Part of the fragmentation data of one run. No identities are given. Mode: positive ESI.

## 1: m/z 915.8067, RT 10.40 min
Ion m/z, height
59.0631, 5
609.8679, 4
610.8736, 46
611.8807, 100
612.8867, 78
613.8915, 30
614.8963, 4
897.8740, 2
915.8140, 78

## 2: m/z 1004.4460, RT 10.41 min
Ion m/z, height
102.1283, 16
103.1320, 4
601.5114, 1
922.2819, 3
922.3141, 4
922.7317, 2
944.6519, 1
944.6951, 6
945.6877, 1
987.7023, 1
1004.4493, 100

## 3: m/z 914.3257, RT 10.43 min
Ion m/z, height
264.2701, 1
591.5318, 1
592.5336, 2
608.8572, 2
609.8663, 25
610.8728, 27
611.8775, 22
612.8846, 12
613.8937, 4
614.5121, 1
614.6225, 1
614.8907, 1
615.6281, 1
626.5256, 2
895.8665, 8
896.7742, 1
905.7543, 2
914.3271, 100

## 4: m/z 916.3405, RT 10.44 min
Ion m/z, height
610.8699, 4
611.8798, 40
612.8853, 36
613.8910, 13
614.8908, 2
916.3373, 100

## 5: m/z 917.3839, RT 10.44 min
Ion m/z, height
611.8774, 8
612.8846, 100
613.8912, 60
614.8947, 6

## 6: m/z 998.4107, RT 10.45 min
Ion m/z, height
88.1140, 77
89.1167, 7
102.1301, 17
103.1307, 6
269.2278, 5
631.5389, 4
677.5596, 12
677.5894, 10
932.7625, 21
945.7043, 30
981.7230, 12
998.4250, 100

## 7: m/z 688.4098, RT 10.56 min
Ion m/z, height
88.1148, 2
89.0573, 1
133.0921, 1
135.1199, 5
147.1101, 4
203.1834, 2
233.2177, 4
369.3533, 100
503.3124, 7

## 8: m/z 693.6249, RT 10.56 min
Ion m/z, height
135.1171, 2
136.1221, 2
147.1172, 2
148.1190, 2
149.1310, 1
161.1323, 3
162.1381, 2
163.1404, 2
204.1809, 1
234.2297, 2
245.2213, 2
246.2308, 2
369.3530, 27
370.3559, 83
371.3596, 100
372.3641, 44
676.6026, 4
693.6257, 81

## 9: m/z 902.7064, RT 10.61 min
Ion m/z, height
245.2269, 1
247.2418, 1
263.2376, 4
265.2533, 4
339.2901, 4
341.3062, 3
575.5040, 7
577.5198, 11
601.5171, 70
603.5321, 100
605.5473, 64
629.5500, 18
631.5607, 1
867.7770, 4
885.7892, 29
899.9292, 4

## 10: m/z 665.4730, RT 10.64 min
Ion m/z, height
147.1148, 2
161.1324, 2
175.1492, 4
233.2269, 2
243.2134, 3
259.2430, 3
287.2762, 2
367.3325, 2
368.1910, 2
368.3430, 3
369.3533, 100
370.3546, 39
497.2741, 1
630.4996, 1
630.5420, 8
648.5513, 5
649.6047, 2
665.4663, 15

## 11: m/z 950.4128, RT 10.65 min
Ion m/z, height
102.1277, 2
577.5200, 2
603.5405, 1
605.5504, 1
612.8818, 2
613.8907, 19
614.8984, 1
644.9415, 4
645.9480, 36
646.9523, 3
647.9590, 1
651.5441, 2
653.5527, 1
677.5656, 2
933.8040, 1
950.4067, 100

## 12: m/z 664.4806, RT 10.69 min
Ion m/z, height
135.1167, 2
161.1350, 2
233.2267, 3
243.2085, 2
259.2426, 2
273.2492, 2
367.3358, 6
369.3517, 100
440.2079, 2
496.2711, 4
563.4017, 2
577.4170, 2
577.4334, 3
608.3849, 3
629.5362, 11
647.4348, 3
647.5453, 7
647.6632, 2

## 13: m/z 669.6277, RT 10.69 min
Ion m/z, height
135.1171, 2
136.1202, 1
147.1161, 2
148.1197, 2
149.1295, 1
161.1328, 2
162.1354, 2
244.2145, 2
245.2200, 1
258.2303, 1
259.2366, 1
260.2455, 1
369.3514, 24
370.3553, 81
371.3586, 100
372.3623, 46
652.6014, 2
669.6279, 78

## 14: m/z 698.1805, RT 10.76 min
Ion m/z, height
329.2473, 3
498.1313, 2
521.1416, 10
594.1680, 11
638.1572, 100
656.1667, 8
698.1783, 45

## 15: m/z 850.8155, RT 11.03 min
Ion m/z, height
547.3419, 2
549.4984, 5
550.4841, 3
551.5010, 53
563.5013, 1
563.5357, 3
565.5508, 2
576.5081, 3
577.5188, 100
579.5262, 2
579.5499, 1
591.5677, 3
605.5553, 2
799.6300, 5
815.6599, 10
817.6362, 2
833.6776, 3
833.7920, 6

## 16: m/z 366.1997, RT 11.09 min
Ion m/z, height
84.0814, 2
88.1130, 88
102.1274, 3
139.0133, 2
196.1098, 3
201.0441, 11
223.0758, 2
223.1121, 3
279.0939, 100
283.1417, 1
283.1649, 1
283.2237, 2
306.1629, 2
314.9200, 2
331.2554, 3
349.2614, 2
349.2957, 5
366.1985, 20

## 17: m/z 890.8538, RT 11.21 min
Ion m/z, height
547.4634, 2
575.5059, 7
577.5266, 1
589.5540, 11
591.5721, 29
593.5862, 44
603.5359, 8
605.5560, 2
617.5833, 40
619.6019, 5
645.6146, 11
647.6319, 2
673.6370, 1
808.5939, 1
873.7625, 2
873.8219, 11
873.9309, 1
890.8466, 100

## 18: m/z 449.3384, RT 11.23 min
Ion m/z, height
59.0632, 43
88.1145, 3
102.1286, 12
194.1274, 1
283.0397, 1
323.1789, 1
348.3237, 1
350.3439, 3
362.2227, 3
364.2136, 1
366.1434, 1
366.1860, 3
366.2015, 1
366.2312, 1
390.2268, 1
432.2527, 1
432.3510, 1
449.3412, 100

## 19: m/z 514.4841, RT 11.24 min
Ion m/z, height
88.1135, 82
102.1273, 5
116.1439, 1
271.9465, 2
289.9760, 3
347.3169, 1
391.2884, 4
413.2714, 15
456.3450, 2
514.4821, 100

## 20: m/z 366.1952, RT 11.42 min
Ion m/z, height
84.0814, 1
88.1135, 85
102.1293, 3
201.0472, 10
223.1080, 3
239.1463, 1
263.0208, 1
278.2115, 1
279.0938, 100
279.1846, 2
282.1798, 2
283.1810, 2
324.1918, 2
331.2542, 4
349.1934, 1
349.2660, 2
349.2909, 1
366.1989, 36

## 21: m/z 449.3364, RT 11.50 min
Ion m/z, height
59.0631, 41
88.1147, 1
102.1290, 6
283.1419, 1
294.9337, 1
320.1729, 1
348.1788, 1
348.2006, 1
350.3309, 1
350.3462, 1
362.2016, 1
362.2419, 1
366.2073, 2
389.0378, 1
389.1513, 2
389.2195, 1
449.3417, 100

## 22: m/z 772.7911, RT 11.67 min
Ion m/z, height
97.1015, 2
111.1162, 2
125.1319, 2
139.1473, 1
279.2324, 3
298.2743, 3
419.3873, 1
433.4063, 1
475.5227, 31
492.5513, 6
503.4791, 1
517.4967, 2
531.5167, 1
571.6164, 2
643.6364, 3
657.6554, 1
755.7622, 61
772.7875, 100

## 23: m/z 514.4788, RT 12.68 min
Ion m/z, height
88.1131, 79
100.1119, 1
102.1273, 3
116.1423, 1
289.9697, 2
402.0852, 2
413.2651, 36
514.4832, 100

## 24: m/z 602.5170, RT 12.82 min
Ion m/z, height
88.1134, 40
212.1417, 1
385.3228, 2
413.2654, 1
420.8372, 2
439.3560, 2
441.3834, 1
486.7968, 1
506.8082, 1
520.2708, 2
525.2164, 2
537.2561, 3
540.8328, 4
542.8305, 2
555.2697, 1
584.7849, 1
585.3542, 2
602.5185, 100

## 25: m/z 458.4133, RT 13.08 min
Ion m/z, height
88.1136, 100
89.1163, 1
102.1288, 4
132.1372, 2
155.0319, 2
173.0427, 3
315.1797, 4
397.2926, 2
398.2567, 1
398.2969, 24
441.2664, 2
441.3236, 7
441.3894, 1
458.4202, 78

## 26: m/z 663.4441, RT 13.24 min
Ion m/z, height
88.1136, 2
102.1284, 4
383.1414, 1
413.2673, 1
439.2025, 5
495.2656, 19
551.3285, 15
562.4037, 15
576.4147, 23
607.3907, 21
663.4517, 100

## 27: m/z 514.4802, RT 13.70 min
Ion m/z, height
88.1135, 78
102.1284, 3
116.1424, 1
289.9689, 1
413.2665, 45
514.4833, 100

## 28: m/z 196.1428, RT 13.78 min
Ion m/z, height
69.9634, 10
71.9418, 9
73.0313, 5
88.1134, 5
89.1150, 6
102.1293, 3
112.0510, 34
113.9514, 73
131.9610, 4
137.1076, 10
151.0956, 3
154.0625, 3
154.0981, 38
154.9776, 78
179.0914, 8
179.1075, 5
179.1250, 6
196.1448, 100

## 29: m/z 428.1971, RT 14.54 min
Ion m/z, height
60.0831, 2
88.1135, 81
102.1287, 100
116.1445, 3
156.9847, 2
185.1170, 4
186.1216, 3
271.1517, 6
299.1429, 2
307.9044, 2
327.0742, 2
338.8564, 2
341.2262, 3
343.1315, 5
356.8737, 3
367.9471, 2
367.9871, 2
428.1983, 72

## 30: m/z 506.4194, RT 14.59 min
Ion m/z, height
74.0982, 1
88.1131, 24
102.1287, 6
116.1439, 100
506.4190, 49

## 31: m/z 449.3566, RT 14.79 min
Ion m/z, height
59.0634, 100
88.1137, 1
102.1285, 4
350.3416, 1

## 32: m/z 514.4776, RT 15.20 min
Ion m/z, height
88.1135, 81
100.1126, 1
102.1275, 2
289.9690, 1
413.2667, 50
497.3708, 2
514.4827, 100

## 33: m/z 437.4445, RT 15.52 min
Ion m/z, height
88.1137, 100
102.1304, 3
149.0234, 4
150.0279, 3
282.1819, 2
336.1986, 3
350.2198, 5
350.3441, 12
354.2108, 3
377.2002, 4
377.2461, 13
380.1921, 2
392.2853, 8
395.2164, 3
396.2910, 2
402.3267, 2
420.3195, 2
437.4468, 76

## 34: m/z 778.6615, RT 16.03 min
Ion m/z, height
116.1447, 1
193.0168, 3
209.0099, 2
221.0479, 16
237.0417, 4
461.2936, 7
473.3303, 26
489.3219, 3
491.3428, 4
617.1789, 2
701.5665, 2
713.5702, 2
725.6118, 9
731.5832, 3
743.6219, 98
760.6473, 3
761.6327, 14
778.6575, 100

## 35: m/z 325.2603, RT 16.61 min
Ion m/z, height
84.0821, 5
88.1133, 100
102.1282, 4
127.0873, 3
196.1092, 3
196.1430, 5
208.1708, 6
222.9747, 3
223.1083, 6
224.1079, 4
224.1766, 3
238.1553, 20
242.1460, 3
242.1856, 12
264.9868, 13
283.1663, 3
308.2636, 5
325.2602, 73

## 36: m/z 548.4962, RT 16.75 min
Ion m/z, height
88.1131, 3
102.1283, 5
107.0499, 17
121.0643, 1
149.0597, 35
163.1121, 5
167.0699, 21
205.1225, 3
219.1739, 3
317.1081, 3
419.3520, 82
468.3835, 1
475.4141, 100
489.2509, 5
531.2751, 1
531.4779, 15
548.5029, 97

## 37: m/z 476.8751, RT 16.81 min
Ion m/z, height
86.0975, 16
88.1144, 40
102.1291, 13
128.9563, 35
263.0195, 40
269.0388, 22
345.0858, 17
347.9745, 25
347.9910, 17
372.9328, 17
398.8515, 53
416.9265, 63
416.9755, 36
417.0201, 27
432.9731, 74
458.8112, 19
459.2907, 100
460.2799, 57

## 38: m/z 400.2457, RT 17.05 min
Ion m/z, height
88.1134, 100
102.1284, 3
220.9176, 1
271.1534, 5
279.9322, 1
311.2957, 2
339.9598, 1
339.9785, 1
383.2781, 7
400.2499, 48

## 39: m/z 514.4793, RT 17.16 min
Ion m/z, height
88.1134, 77
102.1289, 2
116.1449, 2
240.9503, 2
301.1331, 1
413.2662, 58
454.2377, 2
497.4661, 4
514.4824, 100

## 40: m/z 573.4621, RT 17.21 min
Ion m/z, height
59.0638, 19
88.1156, 1
182.1600, 1
182.1930, 1
252.9865, 1
253.9887, 1
355.2831, 1
356.2873, 2
384.3301, 2
412.3440, 1
415.2760, 1
453.2203, 1
538.3158, 1
538.4758, 1
556.3442, 1
573.4644, 100

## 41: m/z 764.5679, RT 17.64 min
Ion m/z, height
88.1143, 2
102.1286, 11
413.2673, 2
579.5344, 6
616.1763, 3
617.1802, 15
704.2780, 1
764.5749, 100

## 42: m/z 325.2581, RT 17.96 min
Ion m/z, height
88.1133, 100
137.0675, 6
160.9372, 9
180.1713, 13
196.1402, 8
208.1687, 21
223.1122, 9
224.1141, 12
224.1456, 6
238.1568, 20
240.1538, 8
242.1179, 11
242.1870, 18
266.1428, 10
266.1772, 7
307.1999, 6
308.2607, 20
325.2627, 55

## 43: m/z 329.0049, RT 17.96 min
Ion m/z, height
80.9748, 5
88.1133, 6
98.9850, 92
100.1176, 4
164.9202, 5
174.9912, 31
176.9883, 18
183.0687, 2
215.0215, 2
228.0893, 2
250.9977, 25
252.9977, 49
268.9809, 4
270.1457, 2
270.1524, 2
287.1374, 2
312.1499, 3
329.0046, 100

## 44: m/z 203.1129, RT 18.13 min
Ion m/z, height
82.9991, 100
83.0198, 4
98.9781, 6
101.0082, 78
101.9508, 11
102.0907, 11
102.1287, 11
125.0225, 6
142.9767, 8
143.0209, 23
143.0569, 91
151.0732, 4
158.0949, 14
161.0644, 8
162.0083, 6
173.1086, 22
185.0964, 7
203.1143, 44

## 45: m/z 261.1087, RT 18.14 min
Ion m/z, height
88.1134, 8
98.9755, 100
99.9799, 24
140.0018, 33
140.9648, 6
141.0058, 29
141.0396, 8
158.9969, 22
159.0335, 26
160.0014, 21
160.0359, 25
200.9707, 7
201.0246, 9
201.0600, 18
201.1000, 6
201.1160, 10
219.0869, 10
226.1832, 5

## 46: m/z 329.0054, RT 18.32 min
Ion m/z, height
59.0627, 2
80.9754, 3
88.1135, 5
98.9854, 100
102.1299, 6
165.0333, 2
174.9916, 42
176.9879, 19
224.9856, 2
228.1339, 3
251.0018, 19
252.9968, 43
268.9242, 2
269.1254, 2
270.1422, 4
284.1695, 2
312.1491, 4
329.0064, 85

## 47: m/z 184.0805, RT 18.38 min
Ion m/z, height
59.0626, 5
82.9990, 100
84.0822, 16
85.0422, 2
101.0087, 56
101.1084, 8
101.9510, 4
124.0242, 69
125.0703, 2
127.0871, 2
142.0630, 5
142.0978, 7
142.9780, 2
143.0185, 6
143.0551, 52
161.0636, 3
167.1069, 2
184.0814, 23

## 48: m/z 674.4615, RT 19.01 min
Ion m/z, height
88.0771, 1
88.1133, 17
508.8022, 1
612.8587, 1
614.1816, 12
616.1802, 3
657.3936, 1
674.4614, 100

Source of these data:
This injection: run type: pooled QC; method: reversed-phase LC-MS, positive mode, QTOF
Dataset: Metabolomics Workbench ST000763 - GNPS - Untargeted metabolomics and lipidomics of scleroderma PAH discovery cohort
